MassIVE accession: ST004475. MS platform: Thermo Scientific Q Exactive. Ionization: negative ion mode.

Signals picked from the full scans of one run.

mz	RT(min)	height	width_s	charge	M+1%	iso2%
120.035	17.67	3.3e5	6	-	-	-
154.940	17.67	1.1e5	2	-	-	-
140.964	17.67	9.0e4	4	-	-	-
237.958	17.70	4.1e4	48	-	-	-
95.010	17.73	9.0e4	8	-	-	-
96.939	17.75	3.5e4	12	-	-	-
208.935	17.77	1.5e5	71	-	-	-
210.932	17.78	5.9e4	66	-	-	-
76.970	17.79	2.9e5	21	-	-	-
157.006	17.79	1.2e5	86	-	-	-
98.025	17.82	2.2e5	2	-	-	-
124.052	17.82	1.9e5	2	1	17	-
130.061	17.82	1.8e5	2	-	-	-
92.034	17.82	1.0e5	2	-	-	-
116.035	17.82	1.0e5	2	-	-	-
118.051	17.82	9.3e4	2	-	-	-
130.051	17.82	7.3e4	2	-	-	-
124.040	17.82	7.0e4	2	-	-	-
100.004	17.82	6.7e4	3	-	-	-
269.212	17.82	6.5e4	2	-	-	-
144.067	17.82	5.4e4	2	-	-	-
191.113	17.82	4.4e4	4	-	-	-
130.957	17.82	4.2e4	25	-	-	-
158.082	17.82	4.0e4	4	-	-	-
196.073	17.82	3.3e4	10	-	-	-
166.984	17.84	1.7e5	163	-	-	-
200.023	17.85	4.1e4	68	-	-	-
157.976	17.86	4.3e4	130	-	-	-
459.327	17.88	2.1e5	8	1	31	-
174.955	17.88	1.4e5	88	-	-	-
519.348	17.88	7.4e4	8	1	37	-
154.940	17.89	1.1e5	6	-	-	-
522.322	17.89	7.3e4	7	1	31	-
300.968	17.89	3.8e4	56	-	-	-
155.947	17.90	8.1e4	57	-	-	-
335.902	17.90	3.9e4	35	-	-	-
337.898	17.90	3.6e4	26	-	-	-
156.998	17.91	3.5e5	198	-	-	-
141.071	17.91	7.4e4	27	-	-	-
124.052	17.92	1.7e5	2	-	-	-
269.212	17.92	9.8e4	2	-	-	-
271.228	17.92	6.4e4	2	-	-	-
164.072	17.92	5.3e4	3	-	-	-
255.197	17.92	3.4e4	4	-	-	-
111.020	17.93	3.6e5	2	-	-	-
92.034	17.93	8.3e4	2	-	-	-
130.051	17.93	5.0e4	3	-	-	-
144.067	17.93	4.6e4	4	-	-	-
156.944	17.94	5.1e4	54	-	-	-
233.979	17.94	3.4e4	44	-	-	-
232.979	17.95	3.1e5	93	-	-	-
173.957	17.95	2.0e5	39	-	-	-
336.898	17.95	1.4e5	37	-	-	-
156.005	17.98	2.3e5	200	-	-	-
96.977	17.99	2.3e5	53	-	-	-
136.991	17.99	2.0e5	207	-	-	-
196.994	18.00	1.6e5	43	-	-	-
95.980	18.01	3.6e5	99	-	-	-
94.951	18.01	8.9e4	6	-	-	-
140.964	18.01	6.3e4	6	-	-	-
96.985	18.01	5.9e4	21	-	-	-
227.005	18.01	4.5e4	154	-	-	-
76.970	18.03	3.5e5	14	-	-	-
157.006	18.04	1.3e5	13	-	-	-
94.951	18.04	1.0e5	9	-	-	-
155.064	18.05	9.6e4	7	-	-	-
95.011	18.05	8.7e4	7	-	-	-
141.071	18.05	6.3e4	7	-	-	-
154.941	18.07	9.5e4	6	-	-	-
114.936	18.10	8.7e4	6	-	-	-
430.390	18.11	1.9e5	17	1	26	-
402.359	18.11	8.5e4	15	-	-	-
154.941	18.20	6.1e4	6	-	-	-
95.011	18.24	5.6e4	8	-	-	-
114.936	18.28	6.1e4	4	-	-	-
96.977	18.31	1.5e5	3	-	-	-
258.975	18.33	3.3e4	101	-	-	-
380.905	18.39	6.0e4	80	1	29	-
275.935	18.42	3.5e4	86	-	-	-
248.973	18.47	3.9e4	54	-	-	-
96.977	18.48	1.7e5	76	-	-	-
141.071	18.48	5.4e4	11	-	-	-
86.000	18.51	3.2e5	54	-	-	-
155.064	18.53	6.8e4	41	-	-	-
154.940	18.58	7.4e4	32	-	-	-
302.928	18.59	8.4e4	92	-	-	-
94.951	18.59	6.9e4	38	-	-	-
301.932	18.61	4.6e4	83	-	-	-
83.049	18.70	4.2e4	30	-	-	-
95.010	18.75	6.3e4	39	-	-	-
83.001	18.81	4.5e4	41	-	-	-
140.964	18.85	5.2e4	15	-	-	-
83.001	18.85	4.0e4	9	-	-	-
140.963	18.94	6.4e4	29	-	-	-
141.071	19.09	6.3e4	41	-	-	-
94.951	19.20	4.7e4	24	-	-	-
83.001	19.20	4.4e4	23	-	-	-
141.070	19.29	6.0e4	7	-	-	-
140.963	19.31	6.7e4	8	-	-	-
83.049	19.38	4.4e4	17	-	-	-
140.964	19.42	7.5e4	11	-	-	-
154.941	19.42	4.7e4	11	-	-	-
94.951	19.50	3.8e4	20	-	-	-
83.001	19.51	4.5e4	11	-	-	-
141.071	19.53	7.6e4	17	-	-	-
154.940	19.60	4.4e4	20	-	-	-
83.001	19.60	4.4e4	20	-	-	-
173.957	19.68	4.4e4	4	-	-	-
140.963	19.71	8.0e4	18	-	-	-
141.071	19.82	8.3e4	9	-	-	-
140.963	19.89	8.7e4	7	-	-	-
141.070	19.93	8.6e4	6	-	-	-
